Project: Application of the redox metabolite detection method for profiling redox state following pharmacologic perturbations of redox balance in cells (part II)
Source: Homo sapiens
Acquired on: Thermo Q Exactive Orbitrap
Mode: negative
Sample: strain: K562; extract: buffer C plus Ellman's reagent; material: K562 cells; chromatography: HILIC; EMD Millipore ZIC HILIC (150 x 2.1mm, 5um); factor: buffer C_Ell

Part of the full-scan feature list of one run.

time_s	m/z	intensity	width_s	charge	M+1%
689	275.018	2.5e5	12	-	-
689	198.918	1.7e5	39	-	-
689	395.024	1.0e5	23	-	-
689	135.025	8.6e4	15	-	-
689	136.965	6.1e4	37	-	-
690	289.068	7.6e4	12	-	-
691	143.108	5.7e5	11	-	-
691	206.031	7.8e4	15	-	-
691	95.980	6.7e4	100	-	-
691	295.031	6.4e4	10	-	-
693	314.906	3.8e5	27	-	-
693	73.030	3.4e5	13	-	-
693	152.989	2.5e5	44	-	-
693	643.120	2.0e5	13	1	23
693	412.883	1.5e5	24	-	-
693	434.865	1.2e5	23	-	-
693	321.055	8.2e4	14	2	32
693	308.058	8.1e4	23	-	-
693	348.956	7.7e4	17	-	-
695	216.929	5.3e5	44	-	-
695	149.009	2.7e5	20	-	-
695	169.099	8.5e4	100	-	-
695	294.984	6.3e4	28	-	-
697	146.046	2.3e5	15	-	-
697	336.888	1.9e5	26	-	-
697	190.036	9.4e4	13	-	-
697	136.962	6.5e4	37	-	-
697	238.911	6.5e4	15	-	-
699	237.125	2.3e5	173	-	-
699	135.971	2.2e5	133	-	-
699	174.947	1.2e5	44	-	-
699	158.944	1.1e5	26	-	-
699	297.883	9.5e4	45	-	-
699	338.067	9.3e4	13	-	-
699	143.035	8.0e4	37	-	-
699	239.140	6.7e4	47	-	-
699	219.015	6.6e4	11	-	-
699	177.029	6.3e4	55	-	-
702	147.030	6.5e5	11	-	-
702	168.982	2.8e5	11	-	-
702	197.977	1.8e5	48	-	-
702	118.952	1.5e5	20	-	-
702	112.988	1.3e5	11	-	-
702	197.974	6.4e4	26	-	-
702	122.968	6.3e4	35	-	-
702	187.025	6.2e4	15	-	-
702	328.990	5.9e4	14	-	-
703	465.983	2.4e5	15	-	-
704	199.970	7.7e5	13	-	-
704	374.998	3.4e5	10	1	13
704	88.988	2.6e5	41	-	-
704	367.053	2.5e5	26	-	-
704	205.036	1.8e5	15	-	-
704	220.900	1.2e5	26	-	-
704	201.965	7.4e4	15	-	-
704	168.013	7.4e4	98	-	-
704	260.893	7.4e4	23	-	-
704	224.916	7.1e4	24	-	-
704	156.943	6.2e4	37	-	-
704	286.934	5.8e4	10	-	-
706	94.981	9.7e5	9	-	-
706	359.003	2.3e5	11	1	14
706	334.958	1.9e5	10	-	-
706	236.024	1.4e5	11	-	-
706	343.008	1.3e5	10	-	-
706	562.949	1.2e5	11	1	20
706	380.545	1.1e5	14	2	30
706	409.100	8.2e4	14	1	17
706	244.953	7.7e4	10	-	-
707	279.036	6.7e4	12	-	-
708	377.014	3.0e5	15	1	10
708	633.130	2.9e5	13	1	30
708	731.108	1.2e5	13	-	-
708	709.126	1.1e5	13	-	-
708	452.083	1.1e5	12	1	24
708	617.155	1.0e5	13	1	29
708	385.063	8.2e4	24	-	-
708	753.092	7.1e4	11	-	-
708	655.112	6.9e4	10	-	-
708	708.038	6.6e4	11	-	-
708	219.969	6.3e4	31	-	-
708	192.920	6.3e4	31	-	-
708	667.067	6.1e4	12	1	27
710	305.069	7.0e5	14	2	25
710	179.020	2.4e5	20	-	-
710	293.534	1.5e5	13	-	-
710	313.005	1.0e5	21	-	-
710	100.988	8.9e4	26	-	-
710	281.015	6.8e4	10	-	-
710	275.089	6.4e4	11	-	-
712	265.020	1.7e5	11	-	-
713	208.947	1.2e5	11	-	-
715	73.030	4.2e5	203	-	-
715	261.073	2.2e5	11	-	-
715	186.965	1.3e5	11	-	-
715	273.002	1.2e5	10	-	-
715	89.991	1.1e5	11	-	-
715	112.988	1.1e5	11	-	-
715	624.904	8.7e4	8	-	-
715	92.022	6.2e4	22	-	-
716	602.921	3.4e5	7	-	-
716	610.905	6.1e4	8	-	-
717	91.022	8.9e5	11	-	-
717	264.943	2.7e5	9	-	-
717	247.057	1.6e5	10	-	-
717	618.888	1.2e5	7	-	-
717	561.913	8.6e4	7	-	-
717	300.951	8.0e4	7	-	-
717	542.890	7.5e4	9	-	-
717	564.916	7.2e4	7	-	-
717	594.927	6.8e4	9	1	26
718	501.935	1.3e5	8	-	-
718	526.911	1.2e5	11	1	25
718	370.970	1.1e5	7	-	-
718	512.924	7.4e4	8	-	-
718	243.018	7.3e4	9	-	-
719	372.986	5.2e5	9	1	5
719	520.908	4.5e5	11	1	10
719	493.947	4.1e5	8	2	37
719	306.998	3.6e5	9	-	-
719	282.953	3.4e5	8	-	-
719	194.936	3.2e5	13	-	-
719	304.982	2.5e5	8	1	10
719	111.020	1.9e5	20	-	-
719	496.989	1.3e5	12	-	-
719	553.925	8.0e4	8	-	-
719	229.047	6.3e4	11	-	-
719	505.437	6.1e4	8	-	-
719	542.930	6.1e4	10	-	-
720	323.029	3.9e5	15	1	12
721	272.992	5.1e5	9	1	8
721	442.018	3.4e5	21	-	-
721	90.971	3.4e5	59	-	-
721	268.997	2.2e5	13	1	13
721	492.933	1.9e5	16	-	-
721	482.990	1.9e5	5	-	-
721	988.914	1.8e5	15	1	29
721	392.904	1.7e5	13	1	20
721	482.998	1.7e5	13	-	-
721	204.999	1.6e5	15	-	-
721	624.894	1.4e5	9	-	-
721	359.990	1.2e5	14	-	-
721	96.956	9.6e4	13	-	-
721	522.941	9.5e4	9	1	32
721	302.967	8.0e4	7	-	-
721	603.912	7.9e4	13	-	-
721	483.008	6.3e4	9	-	-
722	618.878	1.9e5	12	1	20
723	94.981	9.8e5	17	-	-
723	966.937	2.7e5	13	-	-
723	252.960	1.7e5	17	-	-
723	174.938	1.6e5	17	-	-
723	158.925	8.7e4	17	-	-
723	200.994	8.0e4	20	-	-
723	75.045	6.7e4	61	-	-
723	211.002	6.4e4	15	-	-
723	300.945	5.8e4	10	2	50
726	138.971	5.7e5	15	-	-
726	602.912	5.5e5	14	-	-
726	290.968	4.8e5	12	1	6
726	195.927	3.9e5	15	-	-
726	722.864	1.9e5	13	-	-
726	700.879	1.7e5	11	-	-
726	580.930	1.6e5	12	1	12
726	152.918	1.4e5	17	-	-
726	716.848	1.1e5	9	-	-
726	604.896	1.0e5	9	-	-
726	603.900	1.0e5	8	-	-
726	500.963	6.5e4	13	-	-
726	308.979	6.1e4	13	-	-
727	415.956	3.0e5	20	-	-
728	118.942	5.5e5	17	-	-
728	336.859	4.4e5	10	-	-
728	176.917	4.0e5	15	-	-
728	85.030	3.8e5	17	-	-
728	98.964	3.2e5	13	-	-
728	194.937	2.6e5	24	-	-
728	97.959	2.6e5	13	-	-
728	194.919	1.9e5	11	-	-
728	218.905	1.9e5	13	-	-
728	330.842	1.8e5	10	-	-
728	388.936	1.8e5	10	-	-
728	314.877	1.5e5	11	-	-
728	456.808	9.0e4	10	-	-
728	232.875	7.2e4	9	-	-
728	232.884	7.1e4	14	-	-
730	152.989	4.0e5	28	-	-
730	96.964	1.9e5	11	-	-
730	314.865	1.2e5	5	1	17
730	820.826	6.8e4	13	-	-
730	338.855	5.8e4	10	-	-
731	556.908	9.3e4	10	-	-
732	186.005	3.5e5	17	-	-
732	436.957	3.1e5	14	1	8
732	191.028	1.8e5	13	-	-
732	142.015	1.6e5	13	-	-
732	391.033	1.2e5	8	-	-
732	313.983	7.2e4	7	-	-
734	288.987	7.5e5	10	1	6
734	310.969	1.9e5	11	-	-
734	212.989	1.8e5	20	-	-
734	458.938	1.6e5	11	-	-
734	294.994	9.4e4	25	-	-
734	409.044	7.7e4	9	-	-
734	414.972	6.7e4	16	-	-
736	579.946	1.5e5	10	-	-
737	124.017	4.1e5	15	1	9
737	216.919	1.7e5	30	-	-
737	231.000	7.6e4	20	-	-
737	463.005	6.7e4	10	-	-
739	78.959	4.3e5	13	-	-
739	125.025	2.0e5	28	-	-
739	168.991	1.8e5	24	-	-
739	123.009	1.4e5	17	-	-
739	112.988	9.9e4	15	-	-
739	213.002	9.5e4	26	-	-
739	406.993	9.1e4	14	1	8
739	365.037	6.9e4	10	-	-
739	260.475	6.2e4	12	-	-
739	137.025	6.1e4	22	-	-
741	143.108	5.6e5	31	-	-
741	402.012	5.2e5	20	1	12
741	339.993	2.7e5	27	1	38
741	301.532	1.9e5	11	1	8
741	207.015	1.1e5	15	-	-
741	310.979	1.0e5	9	-	-
741	102.056	6.6e4	24	-	-
741	124.040	6.4e4	28	-	-
741	724.029	5.8e4	13	-	-
741	185.082	5.8e4	83	-	-
742	537.935	1.4e5	20	1	21
742	626.055	8.6e4	12	1	13
743	251.470	7.5e5	20	2	23
743	503.946	4.4e5	19	1	49
743	360.971	2.4e5	41	-	-
743	503.961	2.0e5	24	-	-
743	191.012	1.9e5	22	-	-
743	601.934	1.4e5	21	-	-
743	163.025	8.7e4	17	-	-
743	525.928	7.3e4	16	1	49
743	521.958	6.5e4	19	-	-
743	617.904	6.4e4	15	-	-
745	252.468	9.2e4	12	-	-
747	106.996	9.8e5	30	-	-
747	189.004	9.5e4	9	-	-
747	458.949	8.1e4	21	-	-
747	212.003	6.7e4	98	-	-
747	152.927	6.4e4	13	-	-
749	304.079	1.7e5	10	1	10
750	121.030	8.3e5	41	-	-
750	131.083	3.3e5	17	-	-
750	369.000	2.6e5	20	1	7
750	194.947	1.3e5	20	-	-
750	118.952	1.2e5	22	-	-
750	251.042	7.4e4	11	-	-
752	500.972	6.3e4	16	-	-
752	226.018	5.7e4	7	-	-
752	133.087	5.7e4	22	-	-
754	151.040	8.6e4	85	-	-
754	239.140	8.1e4	8	-	-
754	122.968	7.6e4	20	-	-
754	220.900	6.5e4	8	-	-
756	458.903	9.6e5	39	-	-
756	117.019	3.0e5	299	-	-
756	244.998	2.2e5	8	-	-
756	286.920	1.8e5	49	-	-
756	94.993	9.3e4	35	-	-
756	325.933	6.8e4	7	-	-
756	220.147	6.1e4	7	-	-
756	247.010	5.9e4	7	-	-
758	235.122	1.6e5	36	-	-
758	134.047	1.4e5	11	-	-
758	411.996	1.1e5	15	-	-
758	333.911	7.9e4	7	-	-
758	307.031	7.8e4	7	-	-
758	617.903	7.1e4	7	-	-
758	288.918	7.1e4	73	-	-
758	318.950	5.9e4	7	-	-
760	197.974	1.0e6	17	-	-
760	129.019	8.2e5	50	-	-
760	422.088	3.0e5	11	1	24
760	154.995	2.5e5	17	-	-
760	109.007	2.3e5	20	-	-
760	168.082	1.9e5	107	-	-
760	220.972	9.0e4	7	-	-
760	317.937	8.2e4	10	-	-
760	431.888	7.6e4	7	-	-
760	505.933	7.5e4	7	-	-
763	198.002	9.0e5	20	-	-
763	198.061	6.3e5	20	-	-
763	136.994	5.6e5	20	-	-
763	125.002	4.4e5	22	-	-
763	98.490	3.7e5	15	-	-
763	167.989	3.6e5	15	-	-
763	168.984	3.4e5	15	-	-
763	125.995	3.0e5	20	-	-
763	123.994	2.9e5	15	-	-
763	538.922	2.5e5	13	-	-
763	264.161	1.6e5	7	1	4
763	93.035	1.5e5	178	-	-
763	306.986	1.3e5	12	-	-
763	527.957	1.2e5	7	-	-
763	297.912	1.2e5	7	-	-
763	461.904	1.2e5	13	-	-
763	396.001	9.9e4	7	-	-
765	107.991	1.0e6	17	-	-
765	317.946	7.2e5	17	-	-
765	143.108	6.7e5	41	-	-
765	124.994	6.2e5	20	-	-
765	135.986	5.8e5	20	-	-
765	138.986	2.7e5	17	-	-
765	639.941	2.4e5	12	1	10
765	227.202	2.2e5	26	-	-
765	110.000	2.0e5	17	-	-
765	293.937	1.3e5	7	-	-
765	492.868	1.2e5	7	-	-
765	415.923	9.5e4	17	-	-
765	434.928	9.5e4	15	1	8
765	392.903	8.6e4	7	-	-
767	440.945	2.7e5	11	1	6
767	138.020	2.6e5	96	-	-
767	259.961	2.2e5	16	-	-
767	201.986	1.6e5	15	-	-
767	226.018	1.4e5	7	-	-
767	420.958	1.4e5	17	-	-
767	314.906	1.1e5	7	-	-
767	409.075	9.6e4	7	-	-
769	419.966	1.9e5	16	-	-
769	339.928	1.9e5	15	-	-
769	156.996	1.8e5	11	-	-
769	251.962	1.2e5	7	-	-
769	257.966	1.2e5	7	-	-
769	539.924	9.3e4	7	-	-
769	336.888	7.3e4	7	-	-
769	290.967	7.1e4	7	-	-
771	147.030	5.5e5	124	-	-
771	253.944	1.9e5	22	-	-
771	113.024	1.5e5	37	-	-
771	239.060	9.4e4	9	-	-
771	396.962	8.4e4	7	-	-
771	297.154	8.4e4	7	-	-
771	308.057	7.3e4	7	-	-
771	520.908	6.8e4	7	-	-
771	304.061	5.8e4	9	-	-
773	169.992	6.2e5	28	-	-
773	460.901	4.3e5	62	-	-
773	197.912	2.3e5	11	-	-
773	337.042	1.9e5	12	1	5
773	459.906	1.8e5	12	-	-
773	130.087	1.6e5	115	-	-
773	81.046	1.2e5	85	-	-
773	437.906	1.2e5	22	-	-
773	161.046	1.1e5	354	-	-
773	220.972	9.3e4	7	-	-
773	339.201	9.0e4	13	-	-
773	221.964	8.3e4	7	-	-
773	297.912	7.1e4	7	-	-
773	256.237	6.3e4	7	-	-
776	286.920	1.7e5	25	-	-
776	193.024	1.6e5	31	-	-
776	84.009	1.6e5	332	-	-
776	293.937	8.8e4	9	-	-
776	131.035	7.2e4	50	-	-
776	288.918	6.3e4	22	-	-
776	122.025	6.2e4	348	-	-
776	235.943	6.1e4	7	-	-
778	80.965	3.0e5	164	-	-
778	168.082	1.4e5	361	-	-
778	185.112	1.0e5	354	-	-
778	325.933	9.4e4	9	-	-
778	323.029	7.6e4	16	-	-
778	187.098	6.4e4	107	-	-
780	601.011	4.8e5	14	1	21
780	271.473	2.3e5	20	2	22
780	402.996	2.1e5	14	1	10
780	698.991	1.7e5	13	-	-
780	622.994	1.6e5	14	1	21
780	720.972	1.1e5	13	-	-
780	561.491	9.4e4	4	-	-
780	169.014	9.4e4	13	-	-
780	742.953	7.3e4	13	-	-
780	164.072	6.4e4	22	-	-
780	174.041	6.0e4	26	-	-
780	143.072	5.8e4	350	-	-
782	116.983	6.2e5	13	-	-
782	289.010	1.0e5	8	-	-
782	362.052	5.9e4	28	-	-
784	172.025	5.2e5	22	-	-
784	125.024	3.3e5	26	-	-
784	392.048	9.6e4	24	1	15
784	565.935	8.1e4	22	-	-
784	503.981	6.9e4	24	1	24
786	442.018	2.1e5	23	1	13
787	543.950	6.0e5	23	1	28
787	559.932	2.0e5	22	-	-
787	641.944	9.8e4	22	-	-
787	663.926	7.8e4	22	-	-
787	657.910	6.1e4	20	-	-
788	361.042	4.4e5	13	-	-
788	543.969	1.4e5	17	-	-
